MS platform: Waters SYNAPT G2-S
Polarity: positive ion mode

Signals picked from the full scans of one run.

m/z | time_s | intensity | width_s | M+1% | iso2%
285.131 | 784 | 5.1e2 | 84 | - | -
313.235 | 784 | 4.0e2 | 106 | - | -
275.890 | 784 | 3.6e2 | 20 | - | -
756.389 | 789 | 2.9e3 | 17 | 62 | -
778.401 | 789 | 2.5e3 | 17 | 73 | -
800.415 | 789 | 2.3e3 | 21 | 80 | -
705.417 | 789 | 1.9e3 | 21 | - | -
808.403 | 789 | 1.8e3 | 17 | 40 | -
822.426 | 789 | 1.6e3 | 25 | 74 | -
727.433 | 789 | 1.6e3 | 17 | 66 | -
691.395 | 789 | 1.5e3 | 21 | 55 | -
830.416 | 789 | 1.5e3 | 25 | 79 | -
749.446 | 789 | 1.5e3 | 28 | 75 | -
561.272 | 789 | 1.3e3 | 25 | 102 | -
735.417 | 789 | 1.3e3 | 25 | 35 | -
713.405 | 789 | 1.2e3 | 20 | 88 | -
844.442 | 789 | 1.1e3 | 24 | - | -
757.431 | 789 | 1.0e3 | 37 | 61 | -
384.845 | 789 | 8.3e2 | 29 | - | -
139.915 | 789 | 7.9e2 | 37 | - | -
463.876 | 789 | 6.6e2 | 53 | - | -
838.401 | 789 | 5.7e2 | 20 | - | -
255.120 | 789 | 5.3e2 | 89 | - | -
102.128 | 793 | 2.7e3 | 20 | - | -
734.374 | 793 | 2.7e3 | 17 | 45 | -
232.897 | 793 | 2.4e3 | 65 | - | -
742.360 | 793 | 2.4e3 | 17 | 78 | -
720.349 | 793 | 2.3e3 | 20 | - | -
483.176 | 793 | 2.2e3 | 17 | - | -
712.362 | 793 | 2.1e3 | 17 | 69 | -
661.394 | 793 | 1.9e3 | 17 | 57 | -
690.350 | 793 | 1.7e3 | 17 | 64 | -
216.923 | 793 | 1.7e3 | 29 | - | -
683.404 | 793 | 1.6e3 | 24 | 96 | -
676.325 | 793 | 1.5e3 | 17 | 61 | -
639.381 | 793 | 1.5e3 | 20 | 55 | -
698.334 | 793 | 1.4e3 | 13 | - | -
368.871 | 793 | 1.3e3 | 25 | - | -
248.870 | 793 | 1.3e3 | 48 | - | -
668.335 | 793 | 1.3e3 | 17 | - | -
